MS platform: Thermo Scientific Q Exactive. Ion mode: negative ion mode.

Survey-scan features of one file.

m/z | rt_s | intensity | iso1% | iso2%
835.342 | 436 | 3.6e5 | - | -
622.998 | 436 | 3.3e5 | - | -
786.334 | 436 | 3.1e5 | - | -
678.996 | 436 | 2.7e5 | - | -
590.657 | 436 | 1.3e5 | - | -
818.342 | 436 | 1.2e5 | - | -
427.986 | 436 | 1.2e5 | - | -
567.997 | 436 | 2.3e5 | - | -
769.331 | 436 | 1.1e5 | - | -
317.162 | 437 | 2.9e5 | - | -
166.018 | 438 | 1.3e5 | - | -
593.500 | 438 | 1.1e5 | - | -
128.035 | 439 | 5.9e5 | - | -
198.954 | 439 | 1.5e5 | - | -
144.066 | 439 | 1.2e5 | - | -
202.928 | 439 | 1.2e5 | - | -
124.991 | 440 | 6.2e5 | - | -
99.009 | 441 | 1.7e5 | - | -
198.934 | 441 | 1.4e5 | - | -
200.931 | 441 | 1.8e5 | - | -
128.999 | 441 | 1.4e5 | - | -
108.902 | 442 | 1.7e5 | - | -
110.899 | 442 | 1.2e5 | - | -
128.892 | 442 | 3.1e5 | 13 | 95
80.965 | 442 | 1.6e5 | - | -
96.922 | 443 | 3.7e5 | - | -
142.998 | 443 | 9.1e5 | - | -
210.931 | 443 | 1.6e5 | - | -
132.886 | 443 | 1.2e5 | - | -
208.934 | 443 | 3.5e5 | - | -
166.051 | 443 | 1.7e5 | - | -
176.981 | 443 | 1.1e5 | - | -
155.911 | 444 | 8.9e5 | 15 | 76
162.842 | 444 | 2.7e5 | - | -
164.839 | 444 | 2.3e5 | - | -
168.066 | 444 | 7.7e5 | 9 | -
140.986 | 444 | 3.0e5 | - | -
159.905 | 444 | 1.7e5 | - | -
122.025 | 444 | 1.6e5 | - | -
850.321 | 444 | 1.1e5 | - | -
204.043 | 444 | 1.1e5 | - | -
116.972 | 445 | 8.6e5 | - | -
256.039 | 445 | 3.6e5 | - | -
118.969 | 445 | 2.9e5 | - | -
240.099 | 445 | 2.3e5 | - | -
220.971 | 445 | 1.5e5 | - | -
329.990 | 445 | 1.3e5 | - | -
94.965 | 445 | 4.9e5 | - | -
98.025 | 445 | 4.9e5 | - | -
189.034 | 445 | 3.4e5 | - | -
255.822 | 445 | 2.9e5 | - | -
191.019 | 445 | 2.7e5 | - | -
257.819 | 445 | 2.3e5 | - | -
327.993 | 445 | 1.6e5 | - | -
330.918 | 445 | 1.5e5 | - | -
146.008 | 445 | 1.3e5 | - | -
145.016 | 445 | 1.2e5 | - | -
276.977 | 445 | 1.1e5 | - | -
319.139 | 445 | 2.5e5 | - | -
272.034 | 445 | 2.2e5 | - | -
150.056 | 445 | 1.9e5 | - | -
849.317 | 445 | 1.7e5 | - | -
110.025 | 445 | 1.4e5 | - | -
113.024 | 446 | 3.5e5 | - | -
86.025 | 446 | 2.5e5 | - | -
261.055 | 446 | 2.2e5 | - | -
186.924 | 446 | 1.4e5 | - | -
273.066 | 446 | 7.2e5 | - | -
309.043 | 446 | 6.3e5 | - | -
87.009 | 446 | 6.1e5 | - | -
228.028 | 446 | 4.5e5 | - | -
224.067 | 446 | 3.6e5 | 13 | -
135.895 | 446 | 3.6e5 | - | -
173.009 | 446 | 2.7e5 | - | -
192.030 | 446 | 2.1e5 | - | -
152.035 | 446 | 1.8e5 | - | -
296.029 | 446 | 1.2e5 | - | -
258.055 | 447 | 4.8e5 | - | -
311.040 | 447 | 2.7e5 | - | -
117.019 | 447 | 2.5e5 | - | -
228.009 | 447 | 2.2e5 | - | -
111.009 | 447 | 2.0e5 | - | -
406.167 | 447 | 1.4e5 | - | -
230.025 | 447 | 1.3e5 | - | -
226.012 | 447 | 6.7e5 | - | -
814.344 | 447 | 6.5e5 | 34 | -
99.009 | 447 | 2.9e5 | - | -
148.040 | 447 | 2.0e5 | - | -
336.062 | 447 | 1.6e5 | - | -
152.883 | 447 | 1.5e5 | - | -
237.061 | 447 | 4.2e5 | 11 | -
71.013 | 447 | 3.6e5 | - | -
194.046 | 447 | 1.9e5 | - | -
132.900 | 447 | 1.5e5 | - | -
153.868 | 448 | 4.8e5 | - | -
303.083 | 448 | 4.5e5 | - | -
155.865 | 448 | 3.3e5 | - | -
294.032 | 448 | 3.2e5 | - | -
131.035 | 448 | 3.1e5 | - | -
174.839 | 448 | 1.7e5 | - | -
175.001 | 448 | 1.5e5 | - | -
102.018 | 448 | 1.2e5 | - | -
137.892 | 448 | 1.1e5 | - | -
87.045 | 448 | 8.9e5 | - | -
177.040 | 448 | 6.6e5 | - | -
138.020 | 448 | 5.5e5 | - | -
112.988 | 448 | 1.1e5 | - | -
303.146 | 449 | 5.9e5 | - | -
121.031 | 449 | 1.8e5 | - | -
255.047 | 449 | 1.4e5 | - | -
201.802 | 449 | 7.5e5 | - | -
158.846 | 449 | 3.8e5 | - | -
129.019 | 449 | 3.6e5 | - | -
232.975 | 449 | 2.3e5 | - | -
172.842 | 449 | 1.5e5 | - | -
150.886 | 449 | 1.5e5 | - | -
200.023 | 449 | 1.1e5 | - | -
115.076 | 449 | 8.1e5 | - | -
179.038 | 449 | 7.6e5 | - | -
149.045 | 449 | 2.0e5 | - | -
321.051 | 449 | 1.2e5 | - | -
266.089 | 450 | 4.2e5 | 27 | -
240.036 | 450 | 9.4e5 | - | -
101.061 | 450 | 9.0e5 | - | -
227.201 | 450 | 1.6e5 | - | -
268.801 | 450 | 1.1e5 | - | -
166.833 | 450 | 2.2e5 | - | -
135.051 | 451 | 3.2e5 | - | -
85.029 | 451 | 2.9e5 | - | -
236.004 | 451 | 2.4e5 | - | -
126.905 | 451 | 4.8e5 | - | -
129.092 | 451 | 3.7e5 | - | -
253.031 | 451 | 1.6e5 | - | -
193.815 | 452 | 3.8e5 | - | -
72.009 | 452 | 2.8e5 | - | -
330.089 | 452 | 1.9e5 | - | -
83.025 | 452 | 3.8e5 | - | -
141.070 | 452 | 1.2e5 | - | -
105.046 | 452 | 1.6e5 | - | -
146.025 | 453 | 1.5e5 | - | -
254.015 | 454 | 9.2e5 | - | -
187.861 | 454 | 8.0e5 | - | -
189.858 | 454 | 5.2e5 | - | -
143.865 | 454 | 1.2e5 | - | -
141.868 | 455 | 1.7e5 | - | -
119.947 | 456 | 7.1e5 | - | -
121.944 | 456 | 2.6e5 | - | -
117.056 | 457 | 1.1e5 | - | -
139.984 | 458 | 3.8e5 | - | -
632.301 | 459 | 1.6e5 | - | -
257.819 | 459 | 1.1e5 | - | -
255.822 | 460 | 1.2e5 | - | -
90.028 | 461 | 3.5e5 | - | -
96.962 | 461 | 1.3e5 | - | -
193.013 | 461 | 1.9e5 | - | -
158.040 | 464 | 1.4e5 | - | -
255.088 | 464 | 1.2e5 | 22 | -
114.031 | 465 | 2.5e5 | - | -
91.030 | 465 | 1.2e5 | - | -
220.032 | 466 | 2.8e5 | - | -
435.152 | 466 | 1.5e5 | 22 | -
214.995 | 467 | 1.2e5 | - | -
130.051 | 467 | 4.0e5 | 7 | -
307.112 | 467 | 2.8e5 | - | -
104.043 | 467 | 3.2e5 | - | -
97.004 | 469 | 1.6e5 | - | -
190.043 | 470 | 1.1e5 | - | -
141.072 | 471 | 1.3e5 | - | -
140.965 | 471 | 1.1e5 | - | -
111.020 | 473 | 3.0e5 | - | -
155.009 | 473 | 2.6e5 | - | -
140.963 | 474 | 1.4e5 | - | -
182.930 | 475 | 4.8e5 | - | -
201.802 | 475 | 4.4e5 | - | -
211.946 | 475 | 2.9e5 | - | -
193.815 | 475 | 2.0e5 | - | -
158.846 | 475 | 1.9e5 | - | -
141.070 | 476 | 1.4e5 | - | -
140.963 | 479 | 1.5e5 | - | -
225.911 | 484 | 1.1e5 | - | -
214.022 | 488 | 1.7e5 | - | -
140.963 | 488 | 1.5e5 | - | -
151.026 | 490 | 6.0e5 | - | -
141.070 | 490 | 1.6e5 | - | -
256.077 | 490 | 1.5e5 | - | -
276.061 | 490 | 1.1e5 | 20 | -
140.964 | 491 | 1.3e5 | - | -
303.081 | 492 | 2.0e5 | 16 | -
220.107 | 492 | 1.1e5 | - | -
180.926 | 492 | 1.1e5 | - | -
162.042 | 493 | 4.3e5 | - | -
254.080 | 493 | 4.1e5 | - | -
140.963 | 494 | 1.6e5 | - | -
300.106 | 494 | 1.4e5 | - | -
282.102 | 495 | 2.7e5 | - | -
146.082 | 496 | 1.6e5 | - | -
140.963 | 498 | 1.6e5 | - | -
127.001 | 498 | 2.6e5 | - | -
140.964 | 503 | 1.6e5 | - | -
141.072 | 503 | 1.5e5 | - | -
